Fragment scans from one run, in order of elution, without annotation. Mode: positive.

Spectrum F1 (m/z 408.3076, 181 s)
'81.023' '8'
'149.023' '100'
'178.118' '10'
'192.141' '6'
'206.146' '9'
'221.176' '28'
'250.176' '53'
'266.177' '22'
'362.301' '14'
'391.279' '35'
'391.302' '44'
'406.301' '9'

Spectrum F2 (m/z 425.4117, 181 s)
'59.063' '6'
'89.058' '39'
'100.115' '67'
'202.952' '17'
'239.158' '66'
'240.141' '18'
'244.911' '37'
'323.224' '53'
'324.224' '11'
'324.240' '14'
'326.307' '100'
'367.273' '15'
'407.258' '8'

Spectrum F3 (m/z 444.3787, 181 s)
'59.066' '7'
'100.115' '18'
'133.084' '11'
'277.209' '8'
'309.213' '8'
'310.208' '26'
'315.179' '60'
'321.251' '8'
'323.217' '11'
'323.231' '12'
'324.231' '100'
'371.223' '18'
'384.251' '21'
'384.282' '6'
'399.227' '12'
'427.303' '93'
'427.383' '6'
'444.374' '63'

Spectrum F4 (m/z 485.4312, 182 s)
'88.114' '9'
'100.110' '34'
'323.216' '35'
'323.240' '26'
'324.229' '100'
'365.212' '46'

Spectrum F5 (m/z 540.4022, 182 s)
'88.115' '32'
'372.994' '6'
'436.245' '3'
'452.269' '6'
'480.130' '10'
'480.228' '23'
'505.071' '14'
'540.406' '100'

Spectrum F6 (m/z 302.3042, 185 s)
'81.074' '2'
'88.113' '7'
'105.032' '10'
'132.940' '14'
'169.088' '12'
'180.976' '13'
'181.978' '5'
'242.032' '11'
'267.204' '23'
'285.189' '20'
'285.262' '12'
'285.285' '8'
'302.301' '100'

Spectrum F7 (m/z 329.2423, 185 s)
'80.976' '3'
'98.985' '34'
'174.990' '11'
'176.990' '9'
'251.000' '3'
'252.998' '16'
'284.180' '2'
'329.244' '100'

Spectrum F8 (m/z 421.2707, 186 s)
'113.005' '35'
'169.019' '17'
'169.028' '100'
'313.995' '12'
'321.143' '36'
'421.266' '68'

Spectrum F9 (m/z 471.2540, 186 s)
'127.015' '3'
'323.218' '2'
'327.285' '2'
'327.294' '4'
'328.293' '38'
'435.283' '6'
'436.296' '38'
'454.306' '18'
'471.254' '100'

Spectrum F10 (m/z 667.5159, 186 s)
'309.211' '26'
'323.227' '22'
'383.247' '4'
'607.329' '1'
'607.497' '20'
'649.497' '1'
'665.388' '2'
'667.518' '100'

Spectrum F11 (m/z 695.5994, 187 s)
'351.307' '100'
'580.536' '12'
'695.599' '28'

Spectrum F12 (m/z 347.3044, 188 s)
'98.986' '35'
'109.105' '8'
'253.242' '4'
'255.258' '13'
'269.968' '39'
'287.000' '14'
'327.278' '5'
'329.299' '100'
'330.010' '73'

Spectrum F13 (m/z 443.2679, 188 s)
'309.211' '37'
'323.224' '100'
'383.248' '29'
'383.280' '19'

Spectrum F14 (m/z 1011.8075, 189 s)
'309.210' '7'
'667.517' '100'
'727.540' '14'
'1011.810' '90'

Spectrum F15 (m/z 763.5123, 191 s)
'309.212' '21'
'383.249' '9'
'401.259' '9'
'419.224' '7'
'443.255' '1'
'475.284' '1'
'475.308' '1'
'579.456' '2'
'616.180' '6'
'635.494' '14'
'653.505' '19'
'690.460' '6'
'703.488' '1'
'705.470' '2'
'727.540' '27'
'761.076' '1'
'763.514' '100'

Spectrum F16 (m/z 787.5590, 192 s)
'309.211' '19'
'367.282' '6'
'383.245' '5'
'443.263' '100'
'635.496' '6'
'653.499' '5'
'667.509' '4'
'727.539' '22'
'787.557' '78'

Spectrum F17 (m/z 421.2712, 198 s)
'113.001' '21'
'169.026' '70'
'198.959' '6'
'256.966' '3'
'256.999' '15'
'300.988' '6'
'314.005' '4'
'338.968' '9'
'361.039' '5'
'421.272' '100'

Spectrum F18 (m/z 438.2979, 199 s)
'113.001' '11'
'169.026' '65'
'421.271' '100'
'438.301' '28'

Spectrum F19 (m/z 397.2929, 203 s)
'59.064' '7'
'88.114' '5'
'173.043' '7'
'216.952' '13'
'256.987' '5'
'276.908' '5'
'276.940' '9'
'397.291' '100'

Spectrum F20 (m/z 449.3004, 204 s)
'59.063' '64'
'194.959' '3'
'449.298' '100'

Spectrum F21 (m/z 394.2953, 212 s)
'71.093' '4'
'88.110' '5'
'100.114' '8'
'114.142' '3'
'128.949' '3'
'149.022' '14'
'150.030' '22'
'151.026' '23'
'152.030' '12'
'170.039' '3'
'195.116' '3'
'213.932' '7'
'229.932' '14'
'271.976' '10'
'282.171' '8'
'290.002' '12'
'377.257' '16'
'394.295' '100'

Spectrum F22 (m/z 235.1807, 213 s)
'57.074' '5'
'58.069' '3'
'86.098' '31'
'179.105' '12'
'179.116' '2'
'235.177' '100'

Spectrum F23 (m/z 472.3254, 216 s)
'118.079' '2'
'133.084' '3'
'165.085' '5'
'165.096' '1'
'209.112' '8'
'233.185' '3'
'315.176' '3'
'315.186' '11'
'413.250' '5'
'427.305' '13'
'455.366' '3'
'472.329' '100'

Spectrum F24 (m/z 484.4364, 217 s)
'83.088' '11'
'88.113' '100'
'259.980' '13'
'271.146' '26'
'303.200' '20'
'331.187' '29'
'341.307' '7'
'381.277' '61'
'466.369' '25'
'467.368' '76'

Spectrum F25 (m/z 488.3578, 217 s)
'88.117' '13'
'277.216' '5'
'359.213' '22'
'471.336' '96'
'488.359' '100'

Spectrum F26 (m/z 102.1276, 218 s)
'60.047' '35'
'60.084' '22'
'102.130' '100'

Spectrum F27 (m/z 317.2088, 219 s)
'98.975' '14'
'196.920' '30'
'256.966' '64'
'317.208' '100'

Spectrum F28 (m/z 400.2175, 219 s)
'73.026' '19'
'88.114' '51'
'89.061' '21'
'121.060' '8'
'133.087' '30'
'271.156' '100'
'277.217' '6'
'339.970' '20'
'339.992' '20'
'355.205' '69'
'383.282' '61'

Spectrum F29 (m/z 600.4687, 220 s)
'89.063' '4'
'177.106' '2'
'327.208' '3'
'415.266' '26'
'471.330' '6'
'565.409' '5'
'600.474' '100'

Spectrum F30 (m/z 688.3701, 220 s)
'105.073' '3'
'133.084' '2'
'177.108' '7'
'203.091' '6'
'219.079' '2'
'395.194' '5'
'431.227' '17'
'511.254' '6'
'551.277' '19'
'551.302' '3'
'671.333' '37'
'671.363' '18'
'688.369' '100'

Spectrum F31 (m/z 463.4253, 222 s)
'88.110' '57'
'123.117' '14'
'149.043' '22'
'342.007' '68'
'390.337' '48'
'421.259' '100'
'446.120' '39'

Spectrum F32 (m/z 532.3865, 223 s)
'133.086' '23'
'472.237' '14'
'515.348' '60'
'515.369' '100'

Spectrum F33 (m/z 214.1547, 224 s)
'85.043' '18'
'113.036' '26'
'127.091' '40'
'131.080' '10'
'154.124' '4'
'155.078' '23'
'172.989' '4'
'197.129' '92'
'214.155' '100'

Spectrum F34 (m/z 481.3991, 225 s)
'57.071' '4'
'88.113' '35'
'89.116' '12'
'167.068' '20'
'168.183' '7'
'198.961' '5'
'231.131' '8'
'257.007' '28'
'315.040' '13'
'317.032' '6'
'327.290' '74'
'421.072' '18'
'421.275' '7'
'428.362' '25'
'446.376' '100'
'464.381' '11'

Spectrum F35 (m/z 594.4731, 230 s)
'100.116' '16'
'107.085' '1'
'594.473' '100'

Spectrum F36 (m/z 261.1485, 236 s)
'99.981' '46'
'140.966' '18'
'200.977' '44'
'261.152' '100'

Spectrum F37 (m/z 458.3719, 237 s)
'88.113' '18'
'165.092' '5'
'203.180' '8'
'333.305' '5'
'335.320' '25'
'381.298' '27'
'398.285' '25'
'423.330' '87'
'441.272' '29'
'441.354' '100'
'458.373' '70'

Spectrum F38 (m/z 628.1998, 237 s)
'207.032' '8'
'241.063' '8'
'266.999' '23'
'281.051' '29'
'297.086' '4'
'341.014' '23'
'355.070' '69'
'371.100' '97'
'429.083' '7'
'445.122' '39'
'593.159' '4'
'628.196' '100'

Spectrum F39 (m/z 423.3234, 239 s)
'88.112' '5'
'165.087' '13'
'258.982' '5'
'423.323' '100'

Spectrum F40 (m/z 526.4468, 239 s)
'88.114' '76'
'526.447' '100'

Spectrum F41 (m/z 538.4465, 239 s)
'100.114' '20'
'100.124' '4'
'223.065' '29'
'281.046' '5'
'281.056' '23'
'297.078' '5'
'297.090' '2'
'521.107' '32'
'538.453' '100'

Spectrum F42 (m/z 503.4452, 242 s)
'69.073' '2'
'123.115' '12'
'323.219' '4'
'402.365' '2'
'430.341' '10'
'430.370' '13'
'503.452' '100'

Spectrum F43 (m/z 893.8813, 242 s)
'689.247' '7'
'767.278' '12'
'767.321' '6'
'807.336' '15'
'885.369' '100'
'886.347' '6'
'893.874' '14'

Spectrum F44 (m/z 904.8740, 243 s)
'769.293' '8'
'809.324' '6'
'885.367' '21'
'886.366' '8'
'887.372' '100'
'888.375' '22'
'904.868' '7'

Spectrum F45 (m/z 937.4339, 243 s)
'767.281' '7'
'807.325' '6'
'885.367' '100'
'886.366' '11'
'902.385' '12'
'902.414' '7'

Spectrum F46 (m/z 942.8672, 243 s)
'885.329' '7'
'885.366' '42'
'904.336' '100'
'904.377' '7'
'904.850' '19'
'934.352' '5'
'942.865' '64'

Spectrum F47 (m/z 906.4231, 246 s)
'885.369' '6'
'886.371' '13'
'887.375' '11'
'888.378' '14'
'889.380' '100'

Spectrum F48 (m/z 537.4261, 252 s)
'59.064' '10'
'147.060' '4'
'147.068' '2'
'148.064' '3'
'234.949' '5'
'252.952' '7'
'281.058' '11'
'375.276' '2'
'375.296' '6'
'391.242' '7'
'417.284' '11'
'417.305' '5'
'433.300' '2'
'435.306' '2'
'449.231' '7'
'477.218' '7'
'520.146' '7'
'537.420' '100'

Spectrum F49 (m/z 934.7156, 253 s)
'289.245' '1'
'307.264' '20'
'425.321' '2'
'587.500' '2'
'619.441' '26'
'881.673' '2'
'899.672' '7'
'899.702' '3'
'917.688' '19'
'934.716' '100'

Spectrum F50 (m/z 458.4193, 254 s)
'73.032' '4'
'88.113' '45'
'165.092' '11'
'173.041' '5'
'285.165' '11'
'286.170' '13'
'329.162' '9'
'398.202' '13'
'398.295' '100'
'423.260' '10'
'441.335' '7'
'441.389' '60'
'458.421' '6'

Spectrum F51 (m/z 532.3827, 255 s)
'325.313' '8'
'353.294' '6'
'403.235' '8'
'515.347' '12'
'532.380' '100'

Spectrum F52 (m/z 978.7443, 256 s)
'307.263' '13'
'587.502' '1'
'663.465' '21'
'943.710' '10'
'961.715' '18'
'975.605' '1'
'978.739' '100'

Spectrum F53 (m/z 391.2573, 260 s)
'149.023' '100'
'167.033' '12'
'279.160' '9'

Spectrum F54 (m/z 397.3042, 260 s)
'59.065' '100'
'80.951' '32'
'102.133' '36'
'155.029' '59'
'173.044' '83'

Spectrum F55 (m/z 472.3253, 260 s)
'57.071' '1'
'77.043' '1'
'102.128' '1'
'121.064' '6'
'147.075' '3'
'165.096' '1'
'177.108' '2'
'209.113' '2'
'233.192' '8'
'291.892' '2'
'315.183' '19'
'412.270' '1'
'413.285' '3'
'414.257' '6'
'427.311' '12'
'472.326' '100'

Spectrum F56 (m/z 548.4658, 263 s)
'88.107' '5'
'88.117' '20'
'461.350' '16'
'489.256' '34'
'548.471' '100'

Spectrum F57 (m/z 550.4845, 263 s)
'88.114' '29'
'204.980' '6'
'317.115' '13'
'318.113' '15'
'490.254' '100'

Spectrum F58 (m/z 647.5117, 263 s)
'184.069' '53'
'257.090' '24'
'647.510' '100'

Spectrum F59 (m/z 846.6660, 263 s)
'269.154' '6'
'307.262' '61'
'425.328' '11'
'487.365' '3'
'531.386' '51'
'549.496' '3'
'617.396' '3'
'811.607' '12'
'811.645' '8'
'829.637' '50'
'846.666' '100'

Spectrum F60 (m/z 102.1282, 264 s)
'60.047' '27'
'60.084' '27'
'74.100' '1'
'102.130' '100'

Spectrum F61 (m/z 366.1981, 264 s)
'88.117' '24'
'201.054' '5'
'237.001' '20'
'279.095' '100'
'331.953' '12'

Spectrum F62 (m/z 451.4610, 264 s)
'59.064' '21'
'60.082' '12'
'88.108' '7'
'88.114' '24'
'391.251' '8'
'391.275' '63'
'451.459' '100'

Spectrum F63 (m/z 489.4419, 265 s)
'123.121' '3'
'160.992' '1'
'165.091' '2'
'204.987' '3'
'317.105' '8'
'317.132' '2'
'350.306' '4'
'350.326' '2'
'377.127' '3'
'416.349' '21'
'426.234' '1'
'429.298' '2'
'429.338' '13'
'472.337' '10'
'489.442' '100'

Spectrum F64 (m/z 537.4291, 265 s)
'59.060' '11'
'281.047' '15'
'282.047' '6'
'477.207' '8'
'520.143' '13'
'520.230' '4'
'537.424' '100'

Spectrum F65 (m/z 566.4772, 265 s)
'88.114' '23'
'157.103' '4'
'173.128' '5'
'251.138' '3'
'295.204' '5'
'296.202' '3'
'335.325' '4'
'348.248' '5'
'362.252' '11'
'379.352' '10'
'381.332' '18'
'410.264' '4'
'421.369' '12'
'428.305' '6'
'456.333' '4'
'467.373' '4'
'486.363' '3'
'566.476' '100'

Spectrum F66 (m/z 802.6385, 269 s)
'184.073' '5'
'307.261' '66'
'381.304' '21'
'392.306' '4'
'413.269' '3'
'425.330' '13'
'465.394' '4'
'487.362' '50'
'617.493' '9'
'617.521' '18'
'767.573' '8'
'767.594' '5'
'767.622' '15'
'784.553' '11'
'784.584' '13'
'785.615' '79'
'785.704' '6'
'802.637' '100'

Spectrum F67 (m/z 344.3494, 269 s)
'98.985' '5'
'133.091' '1'
'174.991' '5'
'251.001' '6'
'327.007' '13'
'327.079' '33'
'327.204' '9'
'344.350' '100'

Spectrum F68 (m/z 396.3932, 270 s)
'59.062' '97'
'88.114' '4'
'157.127' '5'
'338.333' '5'
'396.396' '100'

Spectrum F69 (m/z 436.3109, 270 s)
'149.023' '34'
'153.053' '12'
'167.038' '14'
'268.165' '11'
'279.157' '5'
'296.200' '21'
'310.211' '12'
'323.214' '5'
'324.232' '6'
'338.253' '7'
'352.248' '5'
'366.272' '10'
'374.271' '15'
'376.290' '100'
'380.295' '6'
'391.279' '38'
'400.333' '9'
'418.351' '16'

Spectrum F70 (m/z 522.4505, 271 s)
'88.114' '56'
'132.140' '15'
'360.328' '13'
'361.326' '6'
'435.340' '7'
'462.329' '4'
'487.362' '17'
'522.452' '100'

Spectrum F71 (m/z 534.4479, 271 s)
'83.093' '4'
'100.115' '12'
'361.335' '5'
'411.097' '10'
'417.343' '15'
'435.345' '100'
'439.124' '5'
'439.137' '15'
'474.219' '11'
'474.273' '16'

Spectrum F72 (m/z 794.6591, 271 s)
'457.328' '100'
'457.354' '12'

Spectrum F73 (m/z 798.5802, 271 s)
'149.024' '27'
'167.036' '5'
'184.071' '13'
'261.142' '4'
'279.161' '4'
'391.283' '100'
'408.309' '7'
'780.555' '59'

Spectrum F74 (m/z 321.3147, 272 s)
'88.116' '12'
'97.099' '9'
'156.968' '6'
'178.061' '9'
'191.113' '10'
'200.968' '2'
'261.029' '3'
'279.216' '3'
'303.313' '9'
'321.313' '100'

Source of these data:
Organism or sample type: Homo sapiens
Method: QTOF positive mode
Material: subcutaneous adipose tissue
Treatment: before acute exercise
Study: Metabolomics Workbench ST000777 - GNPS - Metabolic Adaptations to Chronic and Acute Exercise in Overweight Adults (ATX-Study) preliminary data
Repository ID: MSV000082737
